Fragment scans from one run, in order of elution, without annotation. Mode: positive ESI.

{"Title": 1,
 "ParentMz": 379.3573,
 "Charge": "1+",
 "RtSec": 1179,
 "peaks": [[56.9531,12],[66.9501,7],[69.0561,40],[71.0580,16],[80.9800,35],[83.0780,54],[85.1150,12],[97.0181,53],[105.0920,6],[109.1260,29],[111.0090,34],[125.0670,10],[135.0050,5],[137.0800,12],[143.1140,6],[165.1111,6],[202.0480,7],[232.1141,13],[250.1240,10],[265.0470,12],[266.0010,67],[267.0550,89],[287.2350,13],[319.3470,8],[322.0990,36],[323.2161,100],[343.2800,5],[361.2530,13]]}

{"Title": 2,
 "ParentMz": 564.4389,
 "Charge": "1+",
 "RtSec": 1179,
 "peaks": [[68.9090,2],[74.0701,2],[86.0640,4],[95.0290,2],[104.0910,100],[105.0970,26],[125.0900,5],[137.1720,2],[147.1180,2],[149.9461,1],[169.0630,1],[180.9341,2],[184.0310,10],[185.0650,4],[197.1950,1],[253.2400,2],[281.2290,1],[317.1931,1],[353.2610,6],[407.3800,1],[409.2980,19],[424.3380,6],[435.4001,2],[491.4440,5],[505.3080,2],[509.3310,23],[529.5180,3],[547.4480,6]]}

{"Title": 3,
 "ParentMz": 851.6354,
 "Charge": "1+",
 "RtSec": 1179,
 "peaks": [[81.1161,4],[84.0431,4],[123.0540,11],[124.1461,4],[184.0720,5],[202.1470,14],[203.0410,9],[204.1491,3],[284.1720,13],[285.1740,6],[368.3630,67],[369.2910,100],[370.3520,45],[394.4581,3],[395.3870,5],[402.2790,3],[402.9370,4],[403.3020,7],[452.4661,3],[453.3640,3],[457.5030,3],[511.3151,6],[613.5770,2],[651.6011,5],[652.5571,10],[652.9980,4],[653.5880,19],[669.0500,2]]}

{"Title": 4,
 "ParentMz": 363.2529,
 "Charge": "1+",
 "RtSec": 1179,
 "peaks": [[57.0840,71],[68.9780,8],[71.0760,7],[81.1060,22],[83.0760,11],[84.0260,7],[85.0780,9],[95.0250,17],[121.0710,7],[123.1631,22],[143.0770,8],[145.0391,5],[148.9780,100],[167.0251,9],[184.1841,6],[194.9630,5],[197.1301,5],[202.1311,21],[215.9931,7],[250.1560,10],[251.0550,72],[285.2790,6],[291.1470,6],[305.9571,5],[307.1421,36],[317.2721,6],[345.2760,25],[345.9350,6]]}

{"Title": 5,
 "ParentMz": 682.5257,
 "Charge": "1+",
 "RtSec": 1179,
 "peaks": [[66.9690,10],[83.0591,4],[88.0061,3],[102.0361,3],[120.9631,4],[155.1150,10],[168.0031,3],[173.0551,9],[184.0570,2],[225.9981,3],[265.3000,4],[282.0550,2],[298.0580,2],[340.2301,3],[383.2610,83],[467.3500,3],[468.2480,5],[493.4741,100],[494.2171,4],[495.9131,2],[513.2300,2],[569.5621,4],[593.4840,2],[611.6191,3],[629.5540,3],[639.4241,3],[647.5240,2],[664.4760,2]]}

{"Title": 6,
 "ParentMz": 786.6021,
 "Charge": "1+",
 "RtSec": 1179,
 "peaks": [[71.0410,3],[81.0921,7],[82.0210,2],[83.1180,4],[86.1050,5],[97.0620,4],[104.0980,2],[109.0490,7],[111.0421,3],[120.1010,2],[124.1301,3],[125.0220,2],[137.1230,2],[173.0240,2],[184.0090,100],[185.0060,8],[193.1561,3],[251.1281,2],[252.0921,3],[262.2120,2],[263.0700,7],[264.3050,12],[267.2431,3],[312.1790,3],[329.3400,3],[419.3230,2],[564.6230,2],[741.1951,2]]}

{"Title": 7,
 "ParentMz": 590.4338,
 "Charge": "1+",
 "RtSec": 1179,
 "peaks": [[60.0850,1],[85.0861,1],[86.0861,2],[102.1031,100],[104.1210,61],[125.0140,1],[184.0430,7]]}

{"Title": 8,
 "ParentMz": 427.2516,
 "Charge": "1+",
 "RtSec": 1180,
 "peaks": [[57.0370,8],[69.0751,2],[71.0900,14],[81.0891,4],[95.0881,1],[111.1531,2],[121.1431,11],[131.1750,2],[139.1380,29],[149.1100,3],[157.1440,2],[167.0860,2],[185.1720,27],[197.0450,2],[203.0930,100],[203.8470,2],[213.0560,3],[215.0141,5],[229.0291,14],[230.9901,2],[265.1031,5],[279.1640,5],[281.0400,5],[295.0970,3],[297.0760,9],[327.2891,1],[347.1790,2],[363.1971,1]]}

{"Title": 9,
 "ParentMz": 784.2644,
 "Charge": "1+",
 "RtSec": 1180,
 "peaks": [[71.0171,9],[81.0260,27],[83.0790,17],[85.1100,15],[93.0711,5],[95.0421,41],[97.0460,21],[111.0540,12],[119.0741,4],[121.0820,5],[123.1191,14],[124.1280,7],[133.0950,5],[135.1030,5],[137.0601,11],[147.0511,5],[151.0690,4],[184.0271,61],[251.3050,32],[262.3270,9],[263.2201,100],[263.7080,6],[267.2340,15],[280.0720,9],[306.2971,16],[310.2130,5],[328.3510,42],[518.0680,11]]}

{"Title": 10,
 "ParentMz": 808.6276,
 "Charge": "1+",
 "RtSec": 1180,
 "peaks": [[80.9080,2],[85.9980,3],[95.1100,1],[97.0710,2],[102.0901,1],[104.0400,1],[109.0730,1],[123.0280,1],[125.0780,1],[167.0810,1],[184.0551,69],[228.0521,2],[328.2050,2],[408.2450,100],[423.2430,24],[490.9791,1],[526.2200,1],[625.5830,4],[749.4460,1]]}

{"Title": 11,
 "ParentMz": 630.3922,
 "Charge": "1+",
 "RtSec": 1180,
 "peaks": [[73.9740,2],[88.1041,7],[142.1270,39],[202.1401,1],[321.1681,12],[377.1690,100],[377.8220,1],[433.2340,90],[433.9100,1],[489.3690,50],[612.4050,2]]}

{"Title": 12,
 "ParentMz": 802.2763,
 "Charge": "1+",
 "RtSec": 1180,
 "peaks": [[71.0311,9],[81.0600,14],[83.0680,9],[95.0460,29],[97.0311,14],[109.0780,14],[123.0390,10],[124.0860,9],[133.1231,9],[137.0210,10],[146.9100,10],[184.0150,24],[211.2441,21],[212.0500,11],[245.2300,18],[246.2610,27],[251.0991,11],[252.0851,20],[263.2340,89],[264.2330,95],[280.2250,39],[281.2530,100],[282.2631,45],[306.3690,17],[307.1170,25],[324.2061,9],[413.2730,71],[785.3490,19]]}

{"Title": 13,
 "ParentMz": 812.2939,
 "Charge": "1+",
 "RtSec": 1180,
 "peaks": [[86.0270,6],[137.0831,7],[184.0560,100],[213.0860,6],[255.2861,6],[264.2600,9],[265.0480,6],[267.1631,9],[301.0781,7],[302.2950,7],[326.1790,6],[387.2851,6],[408.4250,6],[413.2880,66],[414.2950,95],[423.3700,7],[487.1510,6],[522.1090,7],[524.2990,8],[543.0570,6],[615.9940,21],[655.9570,9],[666.1710,7],[712.0811,8],[740.5560,9],[754.2651,12],[755.4941,6],[796.1440,6]]}

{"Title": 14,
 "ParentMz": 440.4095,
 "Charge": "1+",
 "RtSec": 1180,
 "peaks": [[56.9850,2],[58.9321,2],[61.9260,2],[69.0351,3],[70.9940,3],[83.0260,4],[85.0070,3],[97.0331,2],[99.9930,3],[123.0540,2],[133.0781,3],[170.1590,2],[173.9330,2],[177.0371,3],[184.1481,4],[202.2570,2],[270.9701,2],[283.2860,14],[300.2830,9],[334.8400,2],[340.3380,47],[370.3920,2],[370.8880,2],[380.2690,8],[384.3410,4],[422.0110,1],[422.3820,4],[440.4160,100]]}

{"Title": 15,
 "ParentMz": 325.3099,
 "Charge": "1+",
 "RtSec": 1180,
 "peaks": [[54.9721,3],[57.0230,36],[67.0521,3],[69.0210,100],[70.9680,12],[81.0721,12],[83.0780,9],[97.0731,9],[107.0250,4],[111.0650,7],[121.0990,5],[123.0090,6],[135.0950,6],[144.9990,5],[150.8750,3],[158.9380,3],[171.0420,6],[185.2150,5],[199.1380,5],[201.0970,4],[208.9320,4],[211.1131,5],[213.1090,26],[229.0540,4],[236.9070,4],[266.9761,3],[269.1711,33],[307.1140,4]]}

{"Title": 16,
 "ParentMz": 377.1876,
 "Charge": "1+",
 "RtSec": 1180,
 "peaks": [[57.0550,11],[265.1130,100],[321.1411,91],[321.8900,2],[335.1430,2]]}

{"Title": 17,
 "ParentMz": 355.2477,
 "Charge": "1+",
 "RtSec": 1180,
 "peaks": [[56.9480,25],[66.9490,4],[71.0541,7],[73.0731,72],[81.0310,7],[83.0181,7],[85.0540,8],[88.1071,12],[90.9891,61],[97.0820,6],[98.9670,4],[109.1090,5],[123.1451,8],[135.1380,4],[137.0580,4],[147.1120,4],[149.0671,6],[171.0211,4],[243.1211,4],[249.1330,12],[266.9791,3],[268.9260,11],[277.1971,5],[284.9991,100],[299.2070,6],[313.1741,4],[327.1360,4],[337.3450,4]]}

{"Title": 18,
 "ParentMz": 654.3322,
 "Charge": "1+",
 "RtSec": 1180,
 "peaks": [[82.9660,3],[95.1160,3],[119.0330,3],[122.9791,5],[202.1091,6],[357.0150,3],[387.2610,4],[407.3120,3],[433.1821,4],[476.1451,2],[486.5780,4],[506.7391,6],[511.3980,3],[511.9470,3],[512.4020,7],[513.2490,19],[513.5590,3],[525.0830,9],[525.4100,4],[526.2620,4],[554.0840,7],[581.2941,100],[581.8340,7],[583.5230,4],[601.7811,3],[636.3470,4],[637.2980,39],[637.6220,23]]}

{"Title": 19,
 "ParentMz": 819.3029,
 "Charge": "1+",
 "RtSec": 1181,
 "peaks": [[80.9751,14],[82.9940,12],[95.0280,16],[112.1380,10],[163.1390,28],[178.1610,11],[179.1240,11],[184.0801,100],[185.0660,14],[186.0180,10],[193.9441,14],[195.9061,11],[224.2111,17],[275.2040,9],[294.2401,31],[306.0691,18],[331.2630,13],[340.1891,19],[356.8340,13],[413.3300,14],[414.6570,11],[459.5230,10],[489.2580,15],[490.0420,40],[502.9240,13],[534.2370,12],[772.1830,31],[772.6020,52]]}

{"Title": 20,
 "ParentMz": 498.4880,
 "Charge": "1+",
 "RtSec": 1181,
 "peaks": [[59.9740,2],[71.1000,2],[81.0810,3],[83.0381,2],[84.9680,29],[97.1260,2],[101.0900,2],[102.1090,40],[104.1040,13],[105.0910,3],[123.0451,5],[125.0180,4],[184.0490,23],[185.0460,14],[186.1260,10],[291.3420,4],[357.0020,3],[385.1430,5],[386.0330,3],[386.3800,6],[400.6540,3],[439.5291,7],[441.2390,11],[442.2830,100],[442.9460,3],[462.4160,4],[463.2770,3],[480.3480,5]]}

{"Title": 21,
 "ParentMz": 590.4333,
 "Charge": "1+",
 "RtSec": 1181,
 "peaks": [[60.0240,3],[85.1050,4],[86.0340,4],[100.0391,2],[103.1131,100],[104.0730,67],[105.0591,14],[123.1440,2],[125.0770,3],[132.9640,2],[184.0910,9],[292.1800,2],[311.1750,2],[329.0820,3],[423.1971,4],[433.2320,4],[434.2711,4],[450.4040,6],[479.2501,20],[489.4390,2],[490.0700,2],[490.4200,2],[499.2180,2],[535.2241,8],[535.6050,5],[555.6130,4],[573.3210,4],[573.6531,5]]}

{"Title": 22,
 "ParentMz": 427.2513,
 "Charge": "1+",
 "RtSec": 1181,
 "peaks": [[57.0091,16],[71.0751,20],[121.0800,11],[122.1210,5],[139.1541,30],[140.1071,16],[185.1131,31],[186.0811,17],[203.1690,100],[204.1821,62],[213.0470,8],[214.0310,7],[214.9570,12],[216.0040,8],[229.0100,29],[229.9740,33],[230.9200,5],[265.0760,9],[266.0981,16],[279.1290,8],[280.0811,14],[281.0690,10],[282.0651,16],[296.0991,11],[297.1200,15],[298.0891,23],[348.1780,6],[364.1910,5]]}

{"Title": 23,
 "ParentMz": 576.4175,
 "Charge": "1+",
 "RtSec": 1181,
 "peaks": [[88.0770,100],[89.0701,19],[123.1010,1],[184.0810,1],[434.1470,1],[521.5361,1],[559.5261,5]]}

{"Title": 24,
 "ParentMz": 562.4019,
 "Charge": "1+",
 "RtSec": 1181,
 "peaks": [[74.0441,100],[98.8641,1],[184.1610,1],[321.1090,4],[366.1530,1],[377.2740,38],[432.9050,2],[433.2990,44],[489.2841,29],[490.1181,1],[544.3411,2]]}

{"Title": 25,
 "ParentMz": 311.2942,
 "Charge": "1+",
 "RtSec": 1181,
 "peaks": [[55.0110,8],[56.9771,42],[67.0601,6],[69.0411,20],[71.0711,16],[73.0100,24],[81.0460,10],[83.0640,12],[85.0790,10],[90.9970,16],[95.0861,15],[97.0571,16],[99.0451,5],[109.1060,9],[111.1401,8],[121.0980,5],[143.0900,5],[199.0581,9],[221.0920,70],[225.0630,48],[227.0910,13],[229.1631,7],[239.1091,100],[241.1600,5],[255.1600,9],[275.1691,5],[283.2820,5],[293.1841,12]]}

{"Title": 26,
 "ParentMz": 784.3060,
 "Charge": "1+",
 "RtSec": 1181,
 "peaks": [[69.0300,12],[71.0141,37],[81.0791,62],[81.9621,6],[85.1041,40],[95.0141,91],[97.1080,56],[107.0541,7],[109.1210,66],[111.0241,21],[123.0871,38],[124.0291,11],[125.0731,10],[137.0590,16],[151.0990,7],[184.1110,77],[184.9761,7],[249.2480,9],[251.0980,9],[262.2390,28],[263.1610,85],[267.3140,44],[280.2220,100],[284.1761,9],[306.3321,42],[328.2780,92],[518.0390,49],[740.4130,9]]}

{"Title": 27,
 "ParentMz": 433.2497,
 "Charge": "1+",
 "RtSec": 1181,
 "peaks": [[56.9961,3],[84.0190,1],[119.0100,1],[142.0550,1],[143.1171,1],[202.0950,3],[216.2011,1],[265.0740,11],[266.0560,14],[285.1170,2],[321.0990,24],[322.1331,55],[377.1850,19],[377.7670,2],[378.2350,100]]}

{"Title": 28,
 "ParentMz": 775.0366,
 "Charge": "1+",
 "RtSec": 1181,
 "peaks": [[94.9361,8],[99.1020,13],[183.8940,29],[268.2590,8],[296.2290,11],[310.2890,52],[311.2701,100],[383.7420,21],[399.6591,11],[425.0651,8],[425.7820,20],[466.9210,8],[467.8750,39],[482.8200,12],[494.8981,9],[509.9410,66],[513.6721,17],[514.0731,8],[525.7480,8],[540.9291,8],[541.8880,44],[551.8990,17],[563.7311,9],[577.9050,40],[590.6770,12],[590.9810,10],[605.0700,25],[715.0340,33]]}

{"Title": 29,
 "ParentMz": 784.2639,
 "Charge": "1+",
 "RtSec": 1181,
 "peaks": [[69.0190,11],[71.0311,30],[79.0210,9],[81.0991,50],[83.0320,23],[95.0950,52],[96.0630,15],[97.0841,25],[98.0940,12],[110.1101,10],[111.1090,26],[123.0670,23],[124.1151,17],[137.0560,13],[184.1000,100],[185.0700,8],[262.2551,10],[263.0400,22],[264.2620,40],[267.3140,20],[280.3000,28],[281.2870,44],[306.3720,11],[307.2500,40],[311.2050,8],[328.2940,26],[329.2851,50],[741.3320,11]]}

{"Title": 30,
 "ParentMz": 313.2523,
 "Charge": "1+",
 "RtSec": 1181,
 "peaks": [[54.9600,1],[57.0330,4],[81.0760,1],[91.0820,100],[99.0600,6],[148.9980,45],[201.0020,2],[225.0880,2],[227.0470,1],[257.1260,2]]}

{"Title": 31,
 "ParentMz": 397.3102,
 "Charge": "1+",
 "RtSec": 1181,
 "peaks": [[57.0020,53],[68.9580,20],[71.0390,26],[80.9790,27],[82.9640,26],[85.0880,29],[95.1340,42],[97.1100,27],[109.0720,39],[111.0881,18],[119.1220,54],[123.1330,28],[125.0521,25],[133.0540,18],[135.0591,24],[149.1240,13],[151.0641,14],[161.0400,13],[165.2131,12],[167.0101,18],[189.1611,14],[227.1440,15],[229.0190,19],[271.3380,18],[285.2170,65],[341.3960,100],[355.3141,12],[379.2780,17]]}

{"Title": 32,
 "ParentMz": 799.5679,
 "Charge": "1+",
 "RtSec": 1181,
 "peaks": [[81.0890,2],[85.0320,1],[86.1220,1],[102.1411,6],[104.1360,1],[123.0081,8],[167.0470,3],[184.0780,43],[185.0280,2],[311.3020,7],[312.3310,6],[328.2731,1],[329.0720,1],[368.3870,78],[369.3651,100],[370.2300,1],[394.3620,4],[395.2650,4],[451.3311,3],[568.4460,1],[569.6230,2],[583.7980,1],[656.1710,3],[659.4680,1],[738.5810,2],[753.7380,2],[782.2890,1],[782.6951,1]]}

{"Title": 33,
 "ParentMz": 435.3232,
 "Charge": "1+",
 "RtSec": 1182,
 "peaks": [[56.9791,6],[69.0001,5],[70.9680,4],[81.0981,3],[85.1011,5],[94.9840,3],[97.0940,4],[109.1160,5],[119.0320,3],[123.1020,5],[137.0151,3],[152.9040,6],[165.0150,4],[193.1970,3],[202.1040,4],[235.1780,4],[264.8850,3],[266.0880,8],[267.1161,9],[321.0921,5],[322.1850,22],[323.1790,29],[335.1750,6],[375.2190,4],[377.2650,4],[378.2670,18],[379.2501,100],[417.3180,7]]}

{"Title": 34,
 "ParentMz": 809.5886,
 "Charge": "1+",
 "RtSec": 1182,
 "peaks": [[81.0770,5],[84.1120,3],[86.1071,5],[94.9981,6],[102.1101,3],[108.9411,3],[138.0941,8],[184.0580,100],[185.0050,13],[202.0261,18],[216.0381,40],[298.1841,3],[368.2560,3],[387.2410,6],[408.3230,18],[408.8501,6],[409.3530,13],[409.6540,4],[413.2630,46],[418.9641,3],[419.3730,50],[423.3291,5],[424.3390,5],[511.2231,6],[595.4840,53],[626.6921,4],[791.2600,4],[809.5881,66]]}

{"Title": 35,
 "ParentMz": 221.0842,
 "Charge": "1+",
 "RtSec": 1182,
 "peaks": [[54.9650,2],[56.9911,5],[69.0920,4],[73.0100,13],[75.0070,6],[83.0791,2],[91.0281,12],[92.0230,2],[93.0831,8],[95.1160,4],[97.0930,3],[105.1461,2],[107.1200,4],[111.0931,2],[123.0740,4],[134.9660,3],[139.0871,3],[145.1111,2],[149.0390,100],[163.0231,2],[166.9500,2],[177.1060,8],[181.0580,2],[195.0930,3],[205.1970,2],[208.0330,5],[208.9970,6],[211.0610,2]]}

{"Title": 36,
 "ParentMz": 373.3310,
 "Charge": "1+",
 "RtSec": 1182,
 "peaks": [[57.0140,16],[71.0710,7],[73.0150,25],[74.9890,5],[81.0630,10],[82.9970,7],[91.0210,28],[95.0700,10],[100.9970,6],[109.0231,5],[111.0721,15],[112.0790,7],[123.0530,9],[129.0560,10],[130.0751,9],[145.0021,6],[148.0701,6],[149.0731,9],[177.0300,5],[271.1880,5],[285.0081,15],[285.9260,8],[287.0370,33],[301.0270,7],[311.3560,100],[317.1010,32],[355.0700,15],[357.0280,15]]}

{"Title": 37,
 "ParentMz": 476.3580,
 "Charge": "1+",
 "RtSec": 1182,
 "peaks": [[72.9761,11],[91.0151,13],[117.0851,17],[149.1010,51],[158.9350,7],[166.9850,54],[199.1490,24],[221.0760,63],[223.1610,4],[225.0300,85],[226.9680,20],[239.0721,100],[281.0360,15],[285.0770,5],[295.0930,66],[299.0461,85],[308.0490,5],[312.9001,19],[339.3271,10],[355.1291,12],[363.1801,9],[364.1981,12],[369.1350,69],[381.3600,68],[403.2820,4],[420.2200,14],[427.3611,4],[458.3971,4]]}

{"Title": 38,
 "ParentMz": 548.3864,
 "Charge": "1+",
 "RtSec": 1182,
 "peaks": [[59.0090,13],[59.9680,100],[69.0301,10],[74.0130,18],[85.0001,15],[87.9900,14],[89.1171,9],[95.9900,8],[104.0971,30],[119.0961,32],[123.0200,16],[132.9570,14],[134.1550,10],[147.1070,11],[184.1560,74],[263.1040,10],[268.8990,8],[366.0751,12],[377.1551,78],[414.1230,7],[433.3540,88],[460.4021,14],[489.3311,90],[492.2131,28],[502.4890,15],[520.4540,7],[530.4501,33],[531.5050,23]]}

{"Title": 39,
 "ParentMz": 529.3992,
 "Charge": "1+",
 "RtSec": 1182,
 "peaks": [[59.9091,1],[102.1160,3],[184.0231,100],[258.1350,3],[346.3891,3],[417.2361,2],[452.3531,1],[473.3300,2],[511.4620,19]]}

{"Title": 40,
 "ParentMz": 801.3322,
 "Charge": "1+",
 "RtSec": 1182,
 "peaks": [[69.0010,6],[71.0020,14],[81.0700,26],[83.0790,16],[85.0321,10],[97.1111,26],[109.1300,18],[111.1440,12],[123.1201,21],[124.0740,3],[125.1070,5],[151.1381,3],[165.0900,3],[184.1160,37],[185.0530,6],[249.2111,5],[265.9910,3],[267.2410,32],[284.1420,7],[327.8040,3],[328.2690,100],[368.4041,20],[369.3741,19],[370.3810,17],[401.2090,3],[518.0710,47],[766.3400,9],[784.3260,87]]}

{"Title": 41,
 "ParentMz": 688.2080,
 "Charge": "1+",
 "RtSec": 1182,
 "peaks": [[69.0500,17],[71.0270,2],[73.9970,7],[83.0770,11],[85.0820,3],[97.0431,18],[98.0080,1],[111.1440,10],[112.1171,1],[119.0880,1],[126.0660,2],[140.1471,3],[154.1861,3],[168.1091,1],[184.1611,16],[210.2250,10],[227.1370,1],[228.1690,4],[421.0490,1],[490.0600,100],[521.9520,1],[534.0190,32],[644.2670,4]]}

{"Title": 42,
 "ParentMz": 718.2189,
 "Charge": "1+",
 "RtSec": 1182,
 "peaks": [[66.9751,16],[68.9600,8],[74.0450,3],[81.0081,32],[83.0180,15],[98.0861,14],[109.0340,38],[111.1120,6],[112.1030,13],[123.1391,36],[126.1060,8],[137.1111,8],[140.0710,9],[144.1121,3],[152.1420,5],[154.1780,3],[166.0890,5],[177.0940,4],[179.1920,5],[184.0551,8],[196.1600,45],[204.2550,3],[205.1951,8],[222.2330,54],[240.1600,100],[386.7601,3],[485.8000,3],[512.9970,4]]}

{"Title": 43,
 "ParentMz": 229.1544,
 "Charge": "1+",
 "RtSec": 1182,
 "peaks": [[55.0190,15],[57.0140,9],[67.0370,4],[68.9770,18],[73.0690,3],[80.9810,5],[83.0360,7],[88.0480,8],[95.0861,6],[97.0501,3],[100.0581,100],[101.0380,3],[105.0530,5],[108.0220,16],[109.1290,6],[110.9031,3],[114.1220,13],[115.0610,7],[123.0811,3],[142.0150,3],[145.0660,4],[147.0311,3],[150.9980,9],[159.0070,5],[169.0721,3],[173.0470,3],[187.0160,4],[201.1651,3]]}

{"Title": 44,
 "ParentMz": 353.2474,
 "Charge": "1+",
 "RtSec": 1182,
 "peaks": [[56.9641,57],[69.0461,3],[71.0250,2],[81.0110,2],[85.1020,2],[95.0670,4],[97.0200,3],[100.0250,2],[109.0561,2],[111.1060,3],[121.1151,2],[123.0860,6],[165.1200,2],[184.9890,2],[195.0430,2],[201.0740,5],[203.1751,2],[212.9530,2],[223.1080,9],[241.1400,100],[243.1211,2],[269.1600,4],[279.1121,26],[296.7861,3],[297.2340,72],[325.1841,2],[335.0201,7],[335.3430,8]]}

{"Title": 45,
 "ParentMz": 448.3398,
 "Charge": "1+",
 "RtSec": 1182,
 "peaks": [[56.9581,35],[69.0310,11],[71.0670,22],[72.9620,24],[73.9320,13],[88.0830,13],[89.0240,11],[91.0190,16],[111.1351,18],[133.0640,18],[135.0960,13],[142.0630,12],[148.9590,100],[149.9990,22],[171.0930,61],[199.1390,73],[202.1391,12],[227.1200,15],[326.1581,15],[335.2901,18],[343.9651,14],[345.0840,10],[359.9430,33],[361.9250,57],[370.2291,14],[392.2530,45],[413.3680,15],[430.2930,56]]}

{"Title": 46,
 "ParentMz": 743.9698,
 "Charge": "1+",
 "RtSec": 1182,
 "peaks": [[68.9950,16],[74.0120,10],[83.0601,22],[97.0920,23],[266.2380,12],[356.9350,6],[384.8370,5],[399.7520,10],[412.7490,23],[426.8050,5],[454.8350,13],[469.5641,14],[470.0150,6],[483.7131,5],[490.0651,100],[490.6831,7],[496.9030,27],[511.8480,48],[525.8751,9],[534.0300,41],[534.6431,5],[537.6920,5],[538.9290,37],[539.4180,6],[578.7300,6],[591.8980,6],[620.8801,41],[632.1470,5]]}

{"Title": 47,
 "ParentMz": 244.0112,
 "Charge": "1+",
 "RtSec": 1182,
 "peaks": [[54.9571,72],[56.9120,3],[57.9910,2],[72.9700,22],[81.1080,2],[83.1171,100],[85.0030,4],[97.0760,4],[102.0561,3],[103.0851,2],[112.0480,8],[112.9560,2],[113.9880,2],[129.9980,4],[141.9171,2],[144.1300,2],[155.0910,2],[157.9330,3],[159.9530,27],[162.0360,3],[162.9960,3],[169.8560,3],[182.9660,2],[188.0370,4],[197.9720,3],[216.0570,12],[226.1040,7],[234.0740,3]]}

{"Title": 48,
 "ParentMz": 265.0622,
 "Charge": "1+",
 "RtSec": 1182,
 "peaks": [[54.9561,5],[57.0031,7],[66.9601,4],[69.0100,6],[80.9850,7],[85.0500,2],[91.0040,3],[93.0770,3],[95.1121,14],[97.1040,7],[106.9621,3],[109.1080,6],[111.1101,4],[123.0460,3],[135.0480,4],[149.0591,4],[151.9790,4],[153.0140,12],[159.0110,5],[163.0470,3],[171.1510,5],[177.0390,3],[188.9420,19],[209.1810,2],[232.7901,3],[233.1280,3],[247.1280,5],[265.0660,100]]}

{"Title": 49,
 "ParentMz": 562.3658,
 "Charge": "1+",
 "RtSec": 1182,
 "peaks": [[74.1041,100],[83.0110,3],[88.0800,8],[89.0011,2],[95.1190,2],[102.0250,7],[103.9521,4],[117.0590,2],[132.9180,2],[136.9171,2],[183.0960,4],[190.9810,2],[268.9950,2],[320.9731,4],[346.9960,2],[374.1981,2],[376.7930,4],[377.2310,57],[432.8681,3],[433.2921,81],[434.1780,3],[461.1910,2],[488.7240,2],[489.3160,43],[489.7391,4],[502.6100,2],[526.4280,2],[544.4490,4]]}

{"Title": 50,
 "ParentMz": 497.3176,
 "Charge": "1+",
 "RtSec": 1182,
 "peaks": [[104.0881,33],[105.0630,9],[184.0101,46],[185.0661,14],[258.0791,1],[291.2230,1],[314.3430,1],[385.1880,11],[441.2920,100],[461.4181,1],[479.4170,12]]}

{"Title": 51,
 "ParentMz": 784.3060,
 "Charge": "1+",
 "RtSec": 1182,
 "peaks": [[69.0380,11],[71.0141,15],[80.9990,29],[81.9940,9],[83.1001,26],[86.0011,12],[96.1310,14],[97.1191,19],[109.0980,29],[110.0640,11],[123.1380,17],[124.0981,11],[137.0950,14],[184.0000,100],[184.9400,13],[262.2930,18],[263.1981,33],[264.1690,21],[267.1511,17],[268.2550,20],[280.1840,17],[281.2900,39],[307.1201,24],[328.2610,24],[329.3491,52],[518.0421,16],[741.1230,11],[741.4421,9]]}

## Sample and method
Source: Homo sapiens
Instrument: Orbitrap Eclipse
Study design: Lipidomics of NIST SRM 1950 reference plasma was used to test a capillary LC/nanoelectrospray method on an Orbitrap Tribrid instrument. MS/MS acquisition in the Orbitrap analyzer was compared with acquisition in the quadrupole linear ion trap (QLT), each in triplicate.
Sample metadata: material: plasma (NIST SRM 1950 reference material); method: MS/MS in quadrupole linear ion trap
Data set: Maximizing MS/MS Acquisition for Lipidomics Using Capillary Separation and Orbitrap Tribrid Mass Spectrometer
